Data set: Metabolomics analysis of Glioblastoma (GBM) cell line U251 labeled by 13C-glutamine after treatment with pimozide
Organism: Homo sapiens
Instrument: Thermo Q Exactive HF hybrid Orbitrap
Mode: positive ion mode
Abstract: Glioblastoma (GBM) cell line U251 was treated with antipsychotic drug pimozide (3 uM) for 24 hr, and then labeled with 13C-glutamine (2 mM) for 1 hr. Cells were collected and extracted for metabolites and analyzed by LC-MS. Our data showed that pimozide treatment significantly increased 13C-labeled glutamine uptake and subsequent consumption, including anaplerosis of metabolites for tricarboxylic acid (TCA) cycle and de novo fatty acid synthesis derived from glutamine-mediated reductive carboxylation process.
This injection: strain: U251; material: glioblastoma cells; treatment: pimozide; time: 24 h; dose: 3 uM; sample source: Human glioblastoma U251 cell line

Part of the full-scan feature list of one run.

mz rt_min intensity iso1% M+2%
280.128 9.96 4.0e5 27 -
208.133 9.96 2.5e5 - -
279.091 9.96 2.0e5 - -
234.181 9.98 1.0e6 11 -
419.194 10.03 1.5e5 - -
199.127 10.06 2.8e5 - -
298.187 10.07 8.2e5 - -
313.162 10.07 2.1e5 - -
351.184 10.08 8.0e5 - -
138.091 10.08 1.2e6 8 -
173.128 10.08 1.0e6 - -
117.138 10.09 1.5e5 - -
239.175 10.09 1.6e5 - -
459.222 10.10 2.6e5 - -
76.992 10.10 1.5e5 - -
483.991 10.10 2.3e5 - -
576.261 10.10 1.8e5 - -
179.106 10.10 1.6e5 - -
410.237 10.10 1.9e5 - -
371.167 10.10 1.8e5 - -
483.191 10.11 4.3e5 - -
419.191 10.11 3.5e5 - -
415.195 10.11 3.1e5 21 -
380.227 10.11 2.4e5 - -
324.200 10.11 2.4e5 - -
260.149 10.11 2.1e5 - -
264.081 10.11 2.0e5 - -
260.071 10.11 7.6e5 - -
477.180 10.11 4.7e5 - -
336.201 10.11 4.5e5 - -
352.194 10.11 3.0e5 - -
296.258 10.11 2.8e5 - -
398.237 10.11 1.6e5 - -
348.200 10.11 1.6e5 - -
392.227 10.11 1.6e5 - -
184.096 10.11 6.7e5 - -
76.993 10.11 2.2e5 - -
122.096 10.11 3.6e5 - -
90.055 10.11 2.0e5 - -
279.174 10.12 2.3e5 - -
464.217 10.12 1.5e5 - -
244.104 10.12 8.1e5 - -
281.106 10.12 2.1e5 - -
499.161 10.12 1.9e5 - -
181.122 10.12 1.7e5 - -
426.232 10.12 1.7e5 - -
72.927 10.12 1.5e5 - -
399.198 10.12 1.5e5 - -
146.154 10.12 2.8e5 - -
340.195 10.12 2.7e5 - -
171.101 10.12 2.0e5 - -
197.127 10.12 1.7e5 - -
502.225 10.13 2.0e5 - -
233.078 10.13 3.6e5 - -
564.261 10.13 2.4e5 23 -
431.189 10.13 2.2e5 - -
417.209 10.13 1.8e5 - -
266.159 10.13 1.7e5 - -
493.224 10.13 1.5e5 - -
133.086 10.13 2.5e5 - -
336.250 10.13 2.1e5 - -
177.112 10.13 1.9e5 - -
354.211 10.13 1.8e5 - -
443.224 10.13 1.7e5 - -
338.216 10.13 1.7e5 - -
200.998 10.13 1.7e5 - -
320.206 10.13 1.7e5 - -
477.230 10.13 3.1e5 - -
548.268 10.13 2.3e5 - -
280.175 10.13 2.2e5 - -
381.223 10.13 2.0e5 - -
401.180 10.13 2.0e5 - -
414.232 10.13 1.6e5 - -
403.194 10.13 4.5e5 23 -
385.183 10.13 3.4e5 - -
489.230 10.13 1.9e5 - -
393.223 10.13 1.8e5 - -
439.264 10.13 1.8e5 - -
397.183 10.13 1.7e5 - -
433.203 10.13 1.5e5 - -
287.146 10.13 1.5e5 - -
490.226 10.14 2.5e5 - -
504.241 10.14 1.5e5 - -
365.227 10.15 2.3e5 - -
460.192 10.18 1.7e5 - -
297.130 10.18 1.8e5 - -
130.065 10.20 3.2e5 - -
231.083 10.21 3.7e5 - -
267.120 10.23 2.7e5 - -
210.110 10.23 1.5e5 - -
271.115 10.24 7.9e5 - -
419.188 10.24 1.7e5 - -
148.112 10.24 5.1e5 - -
197.078 10.25 2.2e5 - -
419.194 10.25 1.7e5 - -
253.104 10.25 1.7e5 - -
233.158 10.27 1.8e5 - -
171.063 10.30 1.5e5 - -
173.128 10.30 7.6e5 - -
192.138 10.30 4.3e5 - -
